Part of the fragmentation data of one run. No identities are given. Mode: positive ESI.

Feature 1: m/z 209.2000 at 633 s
#Ion m/z	Int.
139.0913	26
149.0546	49
163.1447	7
165.1896	14
167.1310	57
173.0978	8
177.0354	12
182.2328	63
191.1263	100
191.8839	6

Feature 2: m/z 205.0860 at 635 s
#Ion m/z	Int.
135.1168	11
151.1012	9
162.1442	8
162.9318	10
163.1124	15
168.2129	9
187.1121	11
205.0875	100

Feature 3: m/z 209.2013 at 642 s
#Ion m/z	Int.
95.1078	10
139.0515	28
149.0237	83
163.2001	20
165.1392	8
168.0047	15
177.1358	11
182.1557	22
191.1884	100
192.1721	8

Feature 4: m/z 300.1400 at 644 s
#Ion m/z	Int.
113.0515	7
114.0661	9
241.1001	22
254.1956	9
259.0450	7
268.2711	12
270.2353	8
272.2923	13
282.2664	87
283.2856	100

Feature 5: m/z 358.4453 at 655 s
#Ion m/z	Int.
130.0198	30
266.0854	26
269.1751	31
271.1392	31
299.0469	36
311.3461	23
313.1585	16
323.2680	27
340.2755	100
341.1953	47

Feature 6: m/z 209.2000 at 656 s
#Ion m/z	Int.
121.1219	11
139.1191	31
148.9156	60
151.1623	14
153.0941	9
154.0520	6
167.0376	26
173.1021	8
182.1974	26
191.0216	100

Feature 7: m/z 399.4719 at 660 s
#Ion m/z	Int.
199.0598	14
255.1790	7
296.2762	6
299.1436	100
311.3507	17
339.2343	6
341.3569	9
358.4324	83
381.3363	20
382.3335	6

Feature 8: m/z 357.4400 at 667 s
#Ion m/z	Int.
197.1122	40
209.0395	49
265.2363	61
269.1020	39
283.1347	43
297.1305	30
299.1933	36
310.3489	28
339.2805	100
340.2706	24

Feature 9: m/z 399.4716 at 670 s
#Ion m/z	Int.
199.0411	17
255.0514	12
296.1968	5
299.0556	100
311.1996	15
339.1317	5
341.2989	11
353.3384	6
358.3704	75
381.2022	15

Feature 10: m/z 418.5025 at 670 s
#Ion m/z	Int.
357.4387	8
376.4561	100
377.4594	65

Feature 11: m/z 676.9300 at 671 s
#Ion m/z	Int.
357.4393	100
375.4496	19
376.4561	19

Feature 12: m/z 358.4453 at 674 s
#Ion m/z	Int.
122.9551	15
158.8464	28
196.9561	11
256.2815	12
266.2673	16
298.1186	17
312.1735	15
314.2202	18
340.1623	100
341.1506	30

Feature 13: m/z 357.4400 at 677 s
#Ion m/z	Int.
123.0413	1
197.0786	1
209.0786	1
357.4394	100

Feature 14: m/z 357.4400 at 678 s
#Ion m/z	Int.
209.1421	72
265.2092	43
269.2810	39
283.2009	34
293.1444	31
298.1994	26
299.2942	47
339.3780	100
340.3687	43
357.4395	26

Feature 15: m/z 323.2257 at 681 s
#Ion m/z	Int.
168.1950	9
182.1878	9
193.0370	12
209.0986	14
223.2339	8
249.1758	8
263.0644	18
287.2215	14
295.2931	10
305.2885	100

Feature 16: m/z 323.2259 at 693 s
#Ion m/z	Int.
123.0542	10
217.0785	14
222.8831	14
235.2065	12
263.1943	20
264.1057	11
265.0797	21
281.1575	10
287.2371	26
305.2812	100

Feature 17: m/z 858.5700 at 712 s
#Ion m/z	Int.
184.1979	10
305.9419	12
485.8438	9
772.5051	17
773.3538	51
774.1645	20
800.3114	10
802.4735	35
822.6863	13
840.5494	100

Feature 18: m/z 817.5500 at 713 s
#Ion m/z	Int.
219.0614	13
575.3398	5
576.1389	99
631.0762	7
632.1730	100
688.2089	18
800.5196	12

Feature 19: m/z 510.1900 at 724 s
#Ion m/z	Int.
237.0794	100
238.0801	35
239.0763	79

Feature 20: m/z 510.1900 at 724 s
#Ion m/z	Int.
237.0213	18
238.0409	8
239.0611	17
460.0799	7
461.0668	100

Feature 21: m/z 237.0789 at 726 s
#Ion m/z	Int.
104.0416	30
120.9557	7
122.0360	7
138.9113	9
167.1111	8
176.9544	18
180.0563	6
195.1488	12
201.0494	9
219.2565	100

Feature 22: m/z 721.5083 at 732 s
#Ion m/z	Int.
184.0970	26
636.4201	35
639.2885	39
660.9454	31
662.1886	28
663.3328	37
685.6783	21
689.4493	26
703.5499	100
704.4739	27

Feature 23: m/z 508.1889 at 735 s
#Ion m/z	Int.
237.1208	43
311.2073	7
448.1513	11
449.7281	5
450.4256	4
459.1040	100
489.4636	14
490.4692	24
491.5022	8
499.1899	6

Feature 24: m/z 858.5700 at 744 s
#Ion m/z	Int.
761.5191	24
773.1852	100
774.0769	35
795.2267	23
797.5101	32
799.9329	20
800.9119	31
815.2034	17
840.4586	93
849.3060	18

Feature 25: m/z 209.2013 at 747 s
#Ion m/z	Int.
100.0720	14
125.1605	5
139.1329	14
149.0271	68
150.0299	6
153.1415	14
167.0053	71
173.1489	5
191.0982	100
192.0775	15

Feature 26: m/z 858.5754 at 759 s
#Ion m/z	Int.
547.4631	27
761.4885	25
773.1498	100
774.1162	42
776.3067	28
798.6914	33
814.4138	39
816.2394	31
822.2194	33
840.3982	45

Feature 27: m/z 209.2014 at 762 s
#Ion m/z	Int.
109.0370	8
134.9752	14
139.0771	17
148.9610	74
153.1360	10
166.8493	36
191.0649	100

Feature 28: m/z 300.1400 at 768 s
#Ion m/z	Int.
200.1047	12
212.1647	18
240.0907	20
240.9752	30
241.9747	16
244.0036	11
254.2336	14
268.2389	13
282.1812	85
283.2251	100

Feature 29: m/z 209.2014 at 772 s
#Ion m/z	Int.
100.0223	18
116.0732	9
148.9640	62
152.0839	10
163.0892	12
166.9408	50
177.0761	6
182.2048	32
191.0994	100
192.2418	5

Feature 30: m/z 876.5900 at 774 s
#Ion m/z	Int.
635.4820	16
738.4424	15
791.2606	38
813.2963	18
815.2766	17
816.6377	27
817.4198	22
818.3304	15
858.5152	35
859.6298	100

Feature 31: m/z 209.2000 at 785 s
#Ion m/z	Int.
109.0847	5
113.1152	8
139.1388	21
148.9786	58
150.0171	7
151.0533	13
166.9159	25
167.9538	8
191.0850	100
192.0443	9

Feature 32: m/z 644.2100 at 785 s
#Ion m/z	Int.
110.1329	18
133.0863	100
166.8918	19
182.7806	23
239.7992	20
328.0843	20
415.1646	22
506.2115	23
586.4389	20

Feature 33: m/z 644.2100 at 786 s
#Ion m/z	Int.
373.1335	15
459.1931	51
559.1483	23
586.2399	15
594.9902	28
625.4644	14
626.4844	33
627.3364	100
634.7383	14
635.4357	23

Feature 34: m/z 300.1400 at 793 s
#Ion m/z	Int.
127.0515	9
168.0682	9
184.1976	10
239.9872	17
241.0502	26
256.1174	10
258.1739	10
282.1709	84
283.1476	100
291.1947	13

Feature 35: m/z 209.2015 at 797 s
#Ion m/z	Int.
100.0451	14
121.0383	10
123.0162	7
139.0396	22
148.9048	63
167.0537	43
167.9190	6
181.1350	17
182.1459	34
191.0108	100

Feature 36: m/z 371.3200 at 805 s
#Ion m/z	Int.
110.9805	6
128.9474	30
132.8850	6
146.9187	29
241.1914	28
259.1419	100
311.1258	4
313.2276	5
353.2531	8
355.1820	5

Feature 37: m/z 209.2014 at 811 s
#Ion m/z	Int.
110.9775	4
139.1036	20
148.9608	84
151.1398	6
167.0282	41
173.0044	6
182.2255	40
190.9980	100

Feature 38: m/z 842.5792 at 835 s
#Ion m/z	Int.
213.1791	25
556.4606	24
757.1719	60
758.1871	27
760.5800	26
783.6124	18
805.3207	35
811.0482	20
823.3848	22
824.4305	100

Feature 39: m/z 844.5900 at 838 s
#Ion m/z	Int.
264.2448	70
502.5029	99
520.6006	66
584.4404	37
759.3018	100
784.5966	48
785.5804	58
786.4337	39
825.9736	49
826.7689	41

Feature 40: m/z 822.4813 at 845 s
#Ion m/z	Int.
184.0736	15
219.1728	1
330.1063	1
386.1428	3
505.3058	1
548.2731	4
604.3193	4
639.4984	2
766.4398	16
822.4854	100

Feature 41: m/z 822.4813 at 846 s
#Ion m/z	Int.
386.0628	19
518.2339	11
548.1715	13
604.2037	88
737.1805	10
762.3351	12
763.3989	37
766.3228	100
804.3469	95
822.4749	30

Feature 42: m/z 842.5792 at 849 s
#Ion m/z	Int.
501.1204	33
587.1622	24
655.2656	26
670.5273	26
757.4626	100
783.7785	25
796.7405	26
806.2374	29
824.5646	62
830.3044	19

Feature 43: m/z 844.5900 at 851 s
#Ion m/z	Int.
264.3150	36
504.3470	24
759.2919	51
760.1863	30
784.5447	41
785.4666	24
786.4879	41
788.4540	22
826.5481	94
844.5865	100

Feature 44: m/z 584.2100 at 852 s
#Ion m/z	Int.
237.0797	100
238.0804	33
239.0766	59
311.0987	5
313.0960	6

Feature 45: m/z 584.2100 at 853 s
#Ion m/z	Int.
237.0153	22
238.0312	8
238.9946	16
373.0235	5
534.1611	10
535.0503	100

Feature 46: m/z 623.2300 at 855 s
#Ion m/z	Int.
237.2439	18
239.2106	21
313.2118	100
367.3199	22
511.1758	16
563.0606	22
565.5037	17
567.2401	98
604.4883	21
605.4194	33

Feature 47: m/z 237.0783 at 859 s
#Ion m/z	Int.
101.0677	9
104.0559	41
125.0235	9
134.9315	7
149.0523	13
163.1702	8
177.0316	15
179.1960	11
195.1220	7
219.1715	100

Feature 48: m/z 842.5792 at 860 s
#Ion m/z	Int.
654.4050	17
672.6644	16
757.3944	100
758.3238	18
779.1456	19
782.5330	38
783.4828	23
798.3042	15
810.8602	33
824.6824	46

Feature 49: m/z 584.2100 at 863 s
#Ion m/z	Int.
237.0796	100
238.0801	32
239.0763	52
311.0987	5
313.0971	6

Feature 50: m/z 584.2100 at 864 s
#Ion m/z	Int.
237.0206	23
237.9877	9
239.0027	17
371.1736	9
373.0591	5
534.3583	15
535.0664	100
566.4308	4
567.3090	12

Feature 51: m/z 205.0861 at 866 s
#Ion m/z	Int.
98.8804	8
121.1013	12
135.1171	9
163.1112	14
163.1478	13
177.1284	9
178.9604	10
180.8016	8
184.1781	8
205.0876	100

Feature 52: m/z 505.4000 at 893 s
#Ion m/z	Int.
285.0123	8
431.0535	13
445.0728	11
447.2960	8
463.1639	8
486.4160	11
487.3368	34
488.3640	11
496.6783	100
497.3169	31

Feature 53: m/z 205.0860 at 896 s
#Ion m/z	Int.
98.0589	9
121.1009	13
149.1325	14
205.0876	100

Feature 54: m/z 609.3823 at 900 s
#Ion m/z	Int.
419.2560	23
521.2961	23
549.4412	29
551.3853	85
552.3240	44
553.2683	45
590.6213	43
591.3367	71
592.3422	100
601.0707	25

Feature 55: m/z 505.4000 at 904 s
#Ion m/z	Int.
195.1248	4
431.1932	4
445.1935	6
447.3106	14
459.2639	4
461.0587	6
487.3237	41
488.4238	8
496.7247	100
497.4113	35

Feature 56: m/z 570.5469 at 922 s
#Ion m/z	Int.
134.9908	8
137.0573	6
225.0803	48
254.2058	23
271.2637	8
272.2070	100
328.2563	13
371.1797	9
496.4111	13
553.4124	7

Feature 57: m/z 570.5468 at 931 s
#Ion m/z	Int.
135.0167	12
149.0356	7
225.1786	47
254.2708	22
271.2647	8
272.2763	100
328.3232	14
371.2879	6
496.6003	13
514.3964	6

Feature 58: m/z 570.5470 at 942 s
#Ion m/z	Int.
122.9935	5
134.9386	12
136.9918	5
225.0839	50
254.1852	21
271.2289	6
272.2283	100
328.2305	16
496.3808	13
514.1824	19

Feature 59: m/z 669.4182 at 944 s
#Ion m/z	Int.
593.3952	23
606.5383	28
609.3194	26
611.3343	100
612.0604	18
613.1798	28
624.9683	18
650.6814	23
651.5336	50
652.4218	22

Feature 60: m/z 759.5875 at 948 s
#Ion m/z	Int.
184.1131	51
503.0574	15
618.5773	28
699.5073	17
701.4518	41
712.4218	15
729.6545	16
741.6130	79
742.6130	35
759.5892	100

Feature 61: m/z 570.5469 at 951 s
#Ion m/z	Int.
122.9899	6
135.0198	9
137.0054	4
149.1180	5
225.1323	44
254.2153	17
271.1956	8
272.2288	100
328.2396	14
496.4161	14

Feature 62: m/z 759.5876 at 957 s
#Ion m/z	Int.
184.0162	47
502.4125	31
618.7481	23
699.5753	29
700.4518	91
701.3793	100
729.3641	26
730.0101	25
741.4340	57
742.5616	50

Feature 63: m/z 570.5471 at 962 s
#Ion m/z	Int.
135.1134	12
149.0641	7
225.1658	51
271.3254	8
272.3027	100
328.3445	17
371.2407	21
496.5091	12
552.3679	10
553.3782	22

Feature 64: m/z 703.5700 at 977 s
#Ion m/z	Int.
184.0119	100
184.9942	29
186.0044	10
684.5333	6
685.4965	11

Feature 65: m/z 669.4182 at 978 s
#Ion m/z	Int.
311.1785	4
544.4023	5
545.4734	9
595.4472	5
611.2632	100
613.2485	7
651.4619	16

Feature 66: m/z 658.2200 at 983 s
#Ion m/z	Int.
163.0607	7
237.0795	100
238.0802	31
239.0763	42
311.0980	4
313.0956	5

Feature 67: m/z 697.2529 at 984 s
#Ion m/z	Int.
133.0866	6
146.9819	18
208.0065	7
250.2551	13
262.2530	87
263.2561	18
280.2649	7
309.2791	8
514.4594	100
638.4513	57

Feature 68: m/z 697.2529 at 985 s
#Ion m/z	Int.
516.4179	30
517.3900	14
518.4745	5
534.3254	19
535.5612	9
638.3801	100
678.5327	6
679.4416	14
680.3840	8

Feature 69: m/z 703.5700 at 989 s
#Ion m/z	Int.
183.9666	100
184.9645	28
185.9668	12
684.5206	4
685.5110	13

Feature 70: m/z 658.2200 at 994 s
#Ion m/z	Int.
163.0608	7
237.0795	100
238.0802	31
239.0763	41
311.0981	5

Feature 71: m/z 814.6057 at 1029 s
#Ion m/z	Int.
146.9819	46
184.0735	84
502.3307	5
504.2390	12
513.2446	4
609.4883	17
631.4695	100
755.4554	9

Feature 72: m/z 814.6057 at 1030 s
#Ion m/z	Int.
504.3660	5
631.3962	9
755.3572	69
756.4825	100
782.4730	13
796.5029	4

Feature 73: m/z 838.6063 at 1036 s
#Ion m/z	Int.
478.2253	5
502.3457	11
524.3561	6
584.3358	5
653.5429	6
710.1213	5
778.5612	6
779.5923	13
780.5533	100
806.6106	10

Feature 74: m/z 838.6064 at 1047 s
#Ion m/z	Int.
476.3156	14
502.2832	41
558.2426	12
584.2695	12
653.4723	55
778.5464	68
779.3765	29
780.5306	100
806.5677	37
820.5847	25

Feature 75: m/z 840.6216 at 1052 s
#Ion m/z	Int.
502.3553	10
780.6176	10
781.6216	22
782.4958	100
804.5317	4
808.4357	8
820.6375	4

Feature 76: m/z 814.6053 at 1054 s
#Ion m/z	Int.
184.0735	86
443.2528	8
502.3294	100
503.3333	40
504.3420	18
524.3113	17
525.3143	7
526.3306	14
527.3303	7
814.5951	14

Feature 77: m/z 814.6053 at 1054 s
#Ion m/z	Int.
502.2650	21
503.3008	7
504.3628	6
673.2045	22
674.0375	23
755.5775	5
756.5024	100

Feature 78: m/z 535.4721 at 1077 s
#Ion m/z	Int.
121.0372	19
123.0110	16
135.0128	20
191.0893	28
209.1177	100
235.1659	11
253.1920	67
265.2294	12
461.4109	18
535.4677	77

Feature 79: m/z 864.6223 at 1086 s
#Ion m/z	Int.
520.4495	5
521.4069	6
522.4774	11
806.4672	100
846.5012	41

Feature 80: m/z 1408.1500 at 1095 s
#Ion m/z	Int.
703.5809	87
704.5337	100
705.5092	20
886.6163	50
887.5830	73
888.5588	19

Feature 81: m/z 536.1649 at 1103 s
#Ion m/z	Int.
147.0659	22
149.0451	35
221.0848	13
223.0639	9
281.0513	100
299.0621	43
326.9662	15
341.0182	16
344.9767	10
415.0371	46

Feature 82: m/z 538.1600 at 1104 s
#Ion m/z	Int.
147.0657	35
149.0449	53
281.0511	84
282.0515	42
283.0483	100
299.0616	39
301.0590	42
328.9634	18
343.0154	22
417.0350	79

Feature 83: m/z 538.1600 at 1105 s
#Ion m/z	Int.
281.0246	10
282.0108	5
283.0093	13
504.4195	5
505.0570	42
521.0239	100

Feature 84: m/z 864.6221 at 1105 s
#Ion m/z	Int.
732.4778	23
733.5165	100
804.6163	7
805.5332	13
806.5926	81
846.6428	9
847.4727	5

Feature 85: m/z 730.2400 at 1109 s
#Ion m/z	Int.
183.9782	100
236.9922	13
681.0500	89
711.4667	12

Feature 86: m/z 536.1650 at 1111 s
#Ion m/z	Int.
147.0658	22
149.0450	32
221.0847	12
223.0639	9
281.0513	100
299.0620	43
326.9661	14
341.0182	15
344.9768	10
415.0370	44

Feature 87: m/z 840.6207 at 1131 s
#Ion m/z	Int.
478.3178	9
502.2963	15
584.2417	6
780.6312	13
782.4822	100
808.6179	7

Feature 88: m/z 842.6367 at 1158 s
#Ion m/z	Int.
146.9814	21
184.0032	6
184.0734	100
324.7906	6
327.3695	6
349.4097	7
574.4805	7
637.5259	10
659.5028	44
692.5387	7

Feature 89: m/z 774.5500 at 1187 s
#Ion m/z	Int.
184.0735	100
185.0771	18
186.0778	5
385.2740	24
390.2768	6

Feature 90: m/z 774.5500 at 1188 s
#Ion m/z	Int.
184.0044	25
184.9950	5
385.2153	33
390.2166	100
756.4434	13

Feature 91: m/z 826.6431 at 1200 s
#Ion m/z	Int.
183.9844	14
462.3448	14
683.4012	13
685.6376	15
767.4076	100
768.5830	94
794.7601	29
797.0176	16
808.2059	27
808.9173	16

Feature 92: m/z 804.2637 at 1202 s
#Ion m/z	Int.
236.9691	28
754.1052	11
755.0561	100

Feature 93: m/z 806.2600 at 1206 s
#Ion m/z	Int.
146.9819	6
184.0734	24
237.0794	100
238.0801	28
239.0760	26
311.0980	6
623.5011	12

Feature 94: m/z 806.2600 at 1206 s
#Ion m/z	Int.
236.9908	18
238.0087	7
239.0184	6
623.4063	9
747.4277	38
756.2744	13
757.1068	100

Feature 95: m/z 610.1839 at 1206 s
#Ion m/z	Int.
147.0660	9
149.0452	14
221.0849	38
266.9996	21
281.0515	27
285.0100	21
299.0623	11
355.0706	100
400.9854	19
415.0374	10

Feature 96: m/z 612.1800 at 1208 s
#Ion m/z	Int.
149.0452	24
221.0848	52
266.9996	22
281.0515	30
283.0486	20
285.0100	23
355.0706	74
356.0713	59
357.0685	100
402.9834	26

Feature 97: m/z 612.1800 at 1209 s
#Ion m/z	Int.
221.0627	6
281.0137	6
355.0434	82
356.0461	68
357.0308	100
373.0641	5
579.1195	8

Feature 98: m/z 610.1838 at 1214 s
#Ion m/z	Int.
147.0659	8
149.0451	12
221.0847	34
266.9994	17
281.0514	24
285.0099	16
299.0620	10
355.0704	100
400.9851	16
415.0370	11

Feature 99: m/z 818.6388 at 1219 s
#Ion m/z	Int.
184.0232	35
504.3286	5
677.2536	6
689.7241	7
758.5554	9
759.5457	37
760.5770	100

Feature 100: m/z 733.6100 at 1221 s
#Ion m/z	Int.
184.0735	100
185.0772	25
186.0778	11

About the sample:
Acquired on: LTQ Velos ETD
Sample: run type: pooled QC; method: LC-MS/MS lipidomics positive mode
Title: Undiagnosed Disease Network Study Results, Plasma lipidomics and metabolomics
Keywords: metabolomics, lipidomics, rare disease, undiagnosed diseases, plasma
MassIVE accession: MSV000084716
